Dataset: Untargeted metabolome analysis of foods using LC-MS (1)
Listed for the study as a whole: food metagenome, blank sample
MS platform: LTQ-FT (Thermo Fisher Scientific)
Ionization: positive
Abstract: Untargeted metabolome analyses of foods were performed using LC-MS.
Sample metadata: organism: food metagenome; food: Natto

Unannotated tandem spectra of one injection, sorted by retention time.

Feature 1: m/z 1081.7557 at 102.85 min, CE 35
mz,intensity
496.205,20
738.652,37
739.595,100
781.986,15
801.743,39
922.750,26

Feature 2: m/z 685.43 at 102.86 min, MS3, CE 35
mz,intensity
227.069,16
281.045,5
325.551,7
328.172,14
342.197,16
360.315,12
395.177,27
423.218,23
437.065,7
441.253,100
455.109,34
459.334,14
508.237,30
509.214,7
526.365,21
536.259,33
554.326,71
568.441,8
572.411,9
622.373,5
649.451,9
667.456,33

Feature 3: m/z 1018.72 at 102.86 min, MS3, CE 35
mz,intensity
395.299,14
441.154,14
447.252,14
465.181,13
554.411,14
560.331,29
578.265,14
659.171,40
667.423,100
677.465,19
695.302,17
746.557,11
774.529,18
788.450,14
789.551,21
790.466,37
807.934,11
859.346,52
887.563,60
905.606,62
990.748,36
1000.334,74

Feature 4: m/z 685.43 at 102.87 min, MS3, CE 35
mz,intensity
226.886,9
229.031,5
324.183,4
328.255,15
342.106,19
360.199,11
395.178,31
423.156,27
437.373,5
441.273,100
455.229,9
459.339,14
508.269,21
509.366,11
526.269,12
536.287,31
554.380,56
568.499,7
572.377,12
639.411,4
649.400,8
667.481,28

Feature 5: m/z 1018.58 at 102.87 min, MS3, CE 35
mz,intensity
395.295,15
447.276,43
473.334,20
560.181,29
568.497,15
577.991,21
621.597,16
659.376,27
667.594,75
677.063,26
774.427,59
788.518,16
790.032,28
790.772,24
808.662,53
858.933,16
887.535,80
905.477,76
919.889,14
933.725,23
1000.691,100
1001.698,25

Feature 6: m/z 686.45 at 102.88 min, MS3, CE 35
mz,intensity
229.106,20
327.140,15
342.277,22
395.508,23
396.471,21
424.097,40
438.101,16
441.264,100
442.284,88
459.177,21
460.390,29
508.168,11
508.874,18
510.218,14
527.362,40
536.745,57
537.473,27
554.165,37
555.436,71
569.525,11
649.845,12
668.504,66

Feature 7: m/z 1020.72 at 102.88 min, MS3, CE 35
mz,intensity
395.574,30
537.216,29
560.482,46
580.295,26
651.338,27
661.421,100
665.172,32
667.699,53
668.568,75
669.693,79
677.778,39
747.665,40
776.585,26
789.423,28
791.732,40
806.593,29
878.347,26
889.529,87
903.700,55
907.482,49
974.373,33
1002.494,86

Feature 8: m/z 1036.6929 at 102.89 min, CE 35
mz,intensity
441.290,9
483.196,10
555.392,10
579.268,10
596.353,9
597.385,25
598.549,10
668.435,12
685.404,47
686.474,100
687.474,61
696.431,9
809.504,12
810.545,12
878.309,15
879.585,17
906.462,19
907.468,29
924.543,17
925.705,25
1019.731,44
1020.736,80

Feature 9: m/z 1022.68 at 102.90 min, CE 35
mz,intensity
441.223,10
451.242,9
469.249,10
522.283,10
540.407,12
554.467,10
564.248,12
582.437,22
653.457,11
663.383,11
667.494,8
671.469,96
681.465,22
685.522,93
778.565,11
794.563,18
863.493,24
873.506,12
891.467,37
909.526,33
994.714,8
1004.570,100

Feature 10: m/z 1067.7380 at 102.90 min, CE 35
mz,intensity
293.151,6
479.357,7
508.486,6
515.225,8
526.403,7
536.302,18
585.897,11
628.418,9
667.505,13
685.442,16
703.356,100
723.242,8
727.180,19
741.337,10
794.853,8
812.227,6
937.636,51
955.602,9
969.397,6
1006.543,12
1040.112,6
1050.643,62

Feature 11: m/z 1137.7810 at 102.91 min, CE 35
mz,intensity
375.449,30
441.703,46
517.834,19
537.937,70
786.538,100
949.464,41
1119.853,45

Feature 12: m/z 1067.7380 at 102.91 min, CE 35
mz,intensity
389.920,16
473.223,37
527.055,12
554.124,15
572.788,22
629.500,10
680.473,15
686.499,21
703.174,51
704.395,100
725.227,13
726.404,11
727.317,30
825.287,14
910.249,13
938.688,63
956.530,68
970.468,29
1026.882,32
1033.958,17
1041.795,20
1051.530,94

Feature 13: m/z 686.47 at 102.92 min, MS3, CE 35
mz,intensity
227.069,21
328.322,18
342.199,19
360.198,10
395.489,21
396.307,14
413.527,12
423.357,11
424.124,14
441.261,79
442.320,100
456.343,28
460.221,18
508.579,17
509.356,40
536.596,16
537.369,35
553.806,10
555.304,75
573.431,14
650.442,11
668.499,40

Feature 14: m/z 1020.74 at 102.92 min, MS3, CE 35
mz,intensity
297.183,16
438.232,17
447.288,15
555.509,14
562.282,25
661.078,38
667.690,29
668.679,19
677.414,17
709.393,26
744.503,19
776.634,22
778.641,25
780.750,13
791.441,23
792.532,19
860.766,29
889.432,55
904.574,23
907.731,70
992.701,14
1002.639,100

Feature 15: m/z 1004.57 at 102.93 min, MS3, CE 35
mz,intensity
406.091,24
451.035,23
455.965,19
546.347,41
564.274,21
621.691,19
645.346,59
653.395,100
663.470,19
667.398,95
677.389,20
760.506,26
774.474,21
775.345,23
845.086,37
846.203,33
863.510,23
873.573,91
891.551,53
958.613,23
976.977,29
986.651,72

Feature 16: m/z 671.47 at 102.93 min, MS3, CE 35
mz,intensity
200.952,10
212.875,29
229.315,11
311.987,10
328.259,14
355.518,7
360.306,14
364.313,10
380.686,27
381.326,8
409.274,26
423.111,12
427.212,100
441.248,42
459.276,22
494.249,8
512.050,10
522.320,20
536.171,12
540.338,62
558.362,13
653.313,26

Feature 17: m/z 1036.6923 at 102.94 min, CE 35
mz,intensity
441.271,10
484.189,9
555.409,12
597.300,14
598.314,11
668.454,12
678.496,10
685.456,50
686.474,100
687.555,49
696.437,11
793.503,11
809.554,9
878.397,27
879.401,9
905.824,10
906.530,23
907.546,23
924.514,23
925.623,13
1019.594,57
1020.650,65

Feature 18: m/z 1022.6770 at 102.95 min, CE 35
mz,intensity
441.328,11
451.261,5
540.415,7
554.317,9
564.274,8
582.347,21
653.353,11
663.292,8
667.615,13
671.441,73
677.396,9
681.349,16
685.441,98
695.423,5
778.455,7
794.465,20
863.489,31
873.557,8
891.367,30
909.616,35
994.581,6
1004.565,100

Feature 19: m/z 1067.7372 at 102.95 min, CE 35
mz,intensity
440.964,12
509.419,6
554.261,30
582.740,9
588.347,13
590.181,14
610.123,18
628.139,12
679.581,5
703.403,100
709.719,8
727.330,16
741.376,18
824.878,8
838.396,17
840.445,28
856.100,10
908.998,31
919.479,7
937.459,14
953.593,16
1050.483,72

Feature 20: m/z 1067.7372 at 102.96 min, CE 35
mz,intensity
459.245,7
498.311,8
572.069,20
573.226,7
611.263,14
685.442,8
703.415,81
704.531,82
708.952,12
727.218,8
728.454,19
840.810,8
841.506,9
843.353,9
910.547,28
915.667,8
938.514,37
956.783,18
970.680,8
1041.338,9
1050.948,11
1051.574,100

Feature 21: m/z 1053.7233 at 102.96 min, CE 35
mz,intensity
354.235,45
435.757,35
459.717,16
594.743,55
597.328,40
643.244,50
656.615,28
687.687,100
699.375,27
712.550,72
893.788,67
904.567,54
921.144,44
922.439,54
940.723,82

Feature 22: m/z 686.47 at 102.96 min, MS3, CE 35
mz,intensity
226.969,14
229.265,11
328.347,12
342.077,16
395.301,28
396.360,15
423.072,16
424.083,24
441.354,78
442.294,89
455.333,13
456.379,21
459.264,12
460.326,13
509.310,29
536.387,19
537.404,29
554.250,19
555.386,100
569.455,14
640.555,11
668.465,48

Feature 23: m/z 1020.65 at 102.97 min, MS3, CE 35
mz,intensity
441.438,91
447.017,36
534.454,47
553.905,71
559.960,27
561.969,65
569.590,49
578.165,25
622.225,29
668.504,36
669.564,38
677.670,59
678.719,42
790.368,33
792.685,100
885.655,29
888.669,52
889.425,81
903.535,33
907.630,69
934.076,34
1002.671,48

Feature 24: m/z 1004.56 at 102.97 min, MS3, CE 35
mz,intensity
346.318,12
405.127,24
432.973,20
494.242,16
522.492,15
538.248,19
554.531,18
645.518,46
653.358,81
663.477,20
667.530,100
732.221,18
760.595,15
775.462,25
776.530,18
845.443,37
873.610,28
887.476,17
891.593,68
917.513,15
976.645,15
986.591,73

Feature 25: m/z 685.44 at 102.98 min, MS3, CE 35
mz,intensity
227.077,8
281.057,4
328.411,9
342.155,9
360.223,10
395.140,17
396.091,8
409.198,6
413.274,6
423.089,12
441.317,100
455.273,8
508.308,7
509.409,7
526.160,14
536.293,17
550.198,6
554.326,35
572.362,10
639.521,7
649.536,5
667.441,19

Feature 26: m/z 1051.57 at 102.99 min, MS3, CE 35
mz,intensity
313.512,22
411.245,14
414.290,18
531.872,28
575.292,13
610.485,100
685.258,85
686.562,59
691.753,7
692.693,15
821.732,80
847.504,41
867.571,10
892.541,44

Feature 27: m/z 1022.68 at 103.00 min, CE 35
mz,intensity
441.355,18
469.132,9
536.366,7
554.277,12
582.292,16
596.364,9
653.443,8
663.222,10
667.554,10
671.517,80
677.388,6
681.426,17
685.434,96
695.421,9
778.504,10
794.553,17
863.497,19
891.468,35
909.471,29
923.574,14
994.726,8
1004.589,100

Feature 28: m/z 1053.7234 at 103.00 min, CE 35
mz,intensity
325.332,31
455.298,16
470.400,14
484.293,15
570.514,13
665.476,38
687.781,20
688.722,18
699.216,15
700.522,17
702.555,14
721.688,16
795.341,14
825.607,17
893.953,25
907.485,15
921.820,40
922.869,23
940.637,14
992.167,14
1017.310,16
1035.732,100

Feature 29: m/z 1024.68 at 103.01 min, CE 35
mz,intensity
424.226,10
502.435,10
582.625,14
668.432,13
669.432,15
671.659,15
672.517,36
673.383,19
681.587,14
685.547,14
686.509,51
687.523,41
695.374,14
697.250,20
796.544,13
865.330,11
892.167,10
893.588,20
911.605,13
925.539,21
996.497,12
1006.533,100

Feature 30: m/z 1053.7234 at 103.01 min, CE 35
mz,intensity
370.175,9
413.308,8
536.415,8
554.029,10
641.524,8
645.584,13
651.304,9
667.288,8
685.471,8
689.731,16
703.286,100
713.520,11
715.488,9
729.444,16
741.456,12
853.203,8
923.124,14
939.653,8
941.522,14
968.803,17
1028.796,10
1036.688,29

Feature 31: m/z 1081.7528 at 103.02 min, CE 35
mz,intensity
573.539,16
590.443,9
594.661,9
629.332,15
631.715,10
671.544,11
685.158,9
716.329,9
731.556,28
736.463,13
797.418,12
811.003,14
820.579,20
864.476,12
951.227,8
1004.621,21
1024.453,61
1046.702,24
1047.686,8
1048.796,9
1064.621,100
1065.315,21

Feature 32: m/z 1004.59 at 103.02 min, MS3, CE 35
mz,intensity
423.227,17
465.313,18
469.331,13
546.310,10
621.402,10
635.633,10
645.470,17
653.422,83
667.454,77
677.396,27
732.479,18
760.461,13
776.279,31
792.495,12
845.479,26
873.336,35
891.539,35
893.828,13
905.541,29
958.747,18
976.656,24
986.637,100

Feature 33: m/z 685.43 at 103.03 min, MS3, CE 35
mz,intensity
227.049,15
228.934,16
324.116,8
328.185,20
342.043,15
360.367,15
395.138,30
423.109,26
437.185,7
441.378,100
455.303,25
459.168,9
508.071,14
522.445,5
526.367,10
536.255,29
554.305,58
572.432,10
622.263,6
639.623,8
649.393,7
667.383,33

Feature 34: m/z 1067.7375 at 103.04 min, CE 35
mz,intensity
307.227,53
418.920,100
597.367,50
599.376,48
600.725,62
889.786,94
918.488,91

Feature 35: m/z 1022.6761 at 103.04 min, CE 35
mz,intensity
441.282,18
483.142,7
554.360,15
582.373,17
596.318,9
653.419,12
667.535,9
671.460,100
672.541,15
677.397,7
681.393,9
685.468,75
686.424,10
695.357,17
794.481,15
863.457,26
891.454,28
909.416,24
923.502,16
986.573,7
1004.647,81
1005.707,21

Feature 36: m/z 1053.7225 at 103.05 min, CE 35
mz,intensity
409.146,14
442.292,55
523.367,76
545.235,31
569.924,19
598.358,27
657.484,13
700.416,22
701.473,67
743.250,67
807.505,28
832.468,100
921.448,36
938.942,24
940.475,90
953.487,45
1035.864,14

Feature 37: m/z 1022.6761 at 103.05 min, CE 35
mz,intensity
441.273,14
442.322,19
555.355,16
583.351,25
671.404,51
672.444,82
673.573,44
685.487,28
686.457,48
687.438,24
696.476,24
795.510,19
864.448,26
865.561,22
892.412,32
893.598,31
910.584,16
911.595,18
924.629,14
925.539,15
1005.528,57
1006.674,100

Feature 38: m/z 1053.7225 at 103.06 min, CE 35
mz,intensity
368.418,11
383.876,13
461.316,20
545.518,13
568.647,28
571.380,96
589.568,31
592.162,16
702.411,53
727.577,12
808.437,48
826.644,45
894.650,13
895.852,73
941.537,63
1025.621,33
1036.634,100

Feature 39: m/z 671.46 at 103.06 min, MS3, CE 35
mz,intensity
226.952,13
229.044,11
295.672,7
325.914,8
328.085,8
341.977,10
346.237,10
363.963,13
395.282,19
422.662,9
423.390,24
427.202,13
439.084,10
441.322,100
445.424,14
455.217,13
508.262,34
526.324,26
536.385,31
554.358,68
625.483,8
653.589,43

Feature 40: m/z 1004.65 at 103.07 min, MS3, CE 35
mz,intensity
310.215,17
550.466,13
560.347,20
578.194,17
596.428,20
645.532,15
653.549,58
659.395,27
663.374,16
667.391,39
760.238,41
774.403,30
776.035,17
776.660,18
794.645,30
845.512,44
863.457,21
873.591,31
891.558,51
905.553,27
976.747,15
986.599,100

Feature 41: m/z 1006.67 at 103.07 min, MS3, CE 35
mz,intensity
427.226,35
649.332,42
653.874,29
654.516,68
655.718,36
660.024,46
664.421,23
667.629,53
668.594,83
669.592,25
678.473,22
695.725,32
776.379,37
778.565,44
794.576,22
846.692,79
847.717,45
865.586,27
875.349,100
890.842,34
906.757,27
988.608,60

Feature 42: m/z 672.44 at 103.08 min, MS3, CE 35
mz,intensity
227.213,16
228.981,17
296.012,13
326.083,9
341.899,9
346.211,15
346.926,10
410.156,9
423.926,26
441.467,46
442.319,73
445.304,11
455.201,13
456.391,30
496.033,8
508.147,11
510.082,16
527.438,30
537.260,25
554.643,38
555.293,100
654.570,34

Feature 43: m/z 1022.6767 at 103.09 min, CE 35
mz,intensity
441.238,12
536.376,7
554.379,8
582.341,17
596.336,12
653.400,11
671.468,100
672.575,21
677.427,6
685.431,40
686.511,8
695.394,17
792.323,9
794.498,8
863.465,16
864.412,8
891.522,23
892.490,7
909.474,10
923.459,17
1004.592,64
1005.558,30

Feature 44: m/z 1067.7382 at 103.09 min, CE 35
mz,intensity
719.309,10
759.513,11
1049.590,100

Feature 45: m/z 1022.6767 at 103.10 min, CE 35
mz,intensity
441.262,15
442.314,10
554.284,10
555.421,10
582.323,11
583.330,13
597.393,10
671.485,46
672.460,89
673.469,16
682.290,11
685.480,22
686.444,36
696.446,15
793.452,11
795.519,16
864.375,27
892.494,30
910.605,16
924.550,21
1005.600,100
1006.698,34

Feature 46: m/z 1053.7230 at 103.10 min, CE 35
mz,intensity
371.307,16
437.859,17
455.282,14
484.201,16
567.421,15
572.543,24
580.161,26
581.548,15
692.477,23
693.453,22
701.467,44
703.461,30
710.415,14
712.375,24
810.191,14
826.190,13
838.486,24
894.549,18
923.317,35
1026.854,20
1035.658,53
1036.681,100

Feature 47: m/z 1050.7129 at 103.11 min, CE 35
mz,intensity
455.332,9
465.196,11
483.407,5
568.286,11
578.255,6
596.326,23
681.457,9
691.300,7
693.362,5
699.497,100
709.419,22
806.590,8
822.667,12
824.923,5
873.419,5
891.412,16
917.667,5
919.586,21
937.520,7
1014.811,8
1022.898,13
1032.561,42

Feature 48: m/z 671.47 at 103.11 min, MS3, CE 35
mz,intensity
201.015,7
227.097,9
326.014,6
328.129,6
342.260,6
346.159,11
395.258,14
413.378,5
423.259,21
441.343,100
445.214,14
455.161,16
508.151,22
509.271,6
522.362,8
526.320,14
536.389,32
540.378,10
554.380,65
625.469,5
635.367,10
653.519,21

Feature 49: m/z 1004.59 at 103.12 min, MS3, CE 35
mz,intensity
447.367,13
554.430,20
560.089,33
596.255,13
645.123,16
653.499,100
659.607,44
663.478,22
667.457,38
677.644,31
774.316,24
775.949,20
776.650,74
778.438,18
845.584,49
873.510,72
891.422,36
905.458,29
906.065,16
917.590,18
976.368,13
986.615,83

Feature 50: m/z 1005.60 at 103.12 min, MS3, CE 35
mz,intensity
455.276,26
550.319,24
560.471,53
597.155,24
654.505,99
661.769,26
663.449,23
774.564,68
775.375,26
776.486,28
777.753,57
791.436,25
793.271,57
846.319,72
874.484,44
888.160,25
890.015,39
905.767,24
906.565,29
959.304,28
977.971,24
987.616,100

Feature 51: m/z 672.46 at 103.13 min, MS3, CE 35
mz,intensity
281.022,12
342.459,9
395.129,26
396.048,24
413.493,11
423.515,49
424.299,11
434.292,9
441.300,48
442.149,100
445.255,10
446.218,32
455.175,12
495.487,11
509.070,26
510.419,15
522.312,9
523.134,11
537.149,31
555.383,75
653.887,9
654.527,62

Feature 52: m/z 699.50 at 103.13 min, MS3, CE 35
mz,intensity
201.337,16
227.130,3
295.415,8
297.310,7
340.219,7
342.089,31
360.097,6
392.620,11
409.246,69
410.216,12
437.361,19
455.173,100
473.176,24
523.477,10
540.585,8
544.724,4
549.977,7
550.598,22
568.235,13
586.552,7

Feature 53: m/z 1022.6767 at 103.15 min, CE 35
mz,intensity
441.241,12
536.348,5
554.383,10
582.365,9
596.322,11
653.371,12
671.448,100
672.562,19
677.399,9
685.412,21
695.336,15
792.427,8
794.527,11
863.494,15
864.638,6
891.397,22
892.478,7
905.479,6
923.525,20
924.649,5
1004.612,61
1005.578,24

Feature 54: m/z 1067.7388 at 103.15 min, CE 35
mz,intensity
323.160,7
580.321,18
613.483,3
677.613,9
722.490,14
738.406,4
739.851,17
769.766,20
823.986,21
836.487,8
837.249,4
854.566,4
902.649,13
918.780,10
919.583,6
949.369,14
966.524,7
979.813,6
988.270,9
1008.720,11
1031.753,25
1049.743,100

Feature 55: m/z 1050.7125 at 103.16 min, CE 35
mz,intensity
437.197,6
455.297,12
465.293,8
483.333,8
522.242,4
560.276,4
568.171,12
578.492,4
596.258,20
673.597,4
681.629,8
691.222,8
699.501,100
709.314,15
806.562,7
822.457,14
891.573,11
901.606,4
919.605,24
937.583,26
1022.559,4
1032.617,49

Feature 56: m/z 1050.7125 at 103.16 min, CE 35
mz,intensity
437.208,15
455.360,16
579.334,25
596.653,27
597.456,41
682.606,15
691.391,20
692.396,15
699.429,100
700.452,89
710.234,36
805.777,20
806.598,15
823.624,23
825.503,15
891.625,16
892.676,27
920.398,84
937.555,20
938.460,34
1032.579,22
1033.569,86

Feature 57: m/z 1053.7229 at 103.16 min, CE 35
mz,intensity
459.296,42
485.200,13
562.189,37
569.820,25
597.223,26
692.235,23
701.622,75
703.299,33
704.473,35
705.662,33
766.040,18
826.932,56
896.404,23
904.596,13
905.449,26
921.772,52
924.639,52
943.580,33
949.895,22
1029.000,14
1036.315,27
1037.578,100

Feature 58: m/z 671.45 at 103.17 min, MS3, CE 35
mz,intensity
226.867,8
229.137,6
281.339,5
323.841,3
326.064,12
328.238,10
342.023,9
346.063,9
395.130,18
423.205,26
439.414,5
441.404,100
445.212,7
455.124,9
508.153,14
509.275,8
522.384,12
536.433,12
540.434,7
554.393,80
608.331,6
653.366,26

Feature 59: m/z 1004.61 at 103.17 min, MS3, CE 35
mz,intensity
465.334,21
477.164,12
560.326,31
578.239,13
645.199,18
653.424,100
654.100,17
659.516,71
662.424,12
667.286,16
677.250,54
774.435,20
775.662,28
776.550,20
845.465,45
887.295,21
891.478,41
905.811,33
941.810,13
958.914,19
976.758,15
986.712,64

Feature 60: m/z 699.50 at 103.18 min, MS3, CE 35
mz,intensity
227.240,14
245.084,13
295.276,10
296.995,8
324.666,6
342.162,19
360.386,10
370.025,7
409.232,24
410.253,10
427.264,8
437.148,26
455.358,100
473.349,12
522.177,19
522.972,17
523.573,6
540.381,5
550.345,24
568.241,38
586.351,6
681.410,25

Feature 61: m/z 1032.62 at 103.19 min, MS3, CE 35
mz,intensity
532.206,16
559.872,34
560.625,17
578.229,28
635.009,16
664.386,18
676.279,21
681.494,83
691.440,23
721.543,21
769.009,23
786.340,14
788.506,30
804.537,65
806.832,19
856.704,24
891.394,33
901.569,100
919.661,78
986.631,17
1004.688,18
1014.751,19

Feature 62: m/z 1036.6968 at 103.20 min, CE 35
mz,intensity
441.358,17
483.171,4
536.251,5
554.382,9
578.258,6
596.364,13
667.370,13
677.413,8
685.450,100
686.512,3
695.374,13
699.476,7
792.354,9
808.468,10
810.182,4
877.371,12
887.528,5
905.479,21
921.673,3
923.431,21
1008.768,5
1018.649,58

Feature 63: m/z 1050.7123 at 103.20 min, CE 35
mz,intensity
437.152,6
455.382,16
483.153,10
550.323,6
568.293,14
578.379,11
596.328,32
681.524,13
691.506,7
693.352,8
699.429,100
709.449,17
788.316,6
806.418,16
822.504,12
891.408,13
901.390,5
919.648,33
935.606,8
937.014,4
937.675,17
1032.650,65
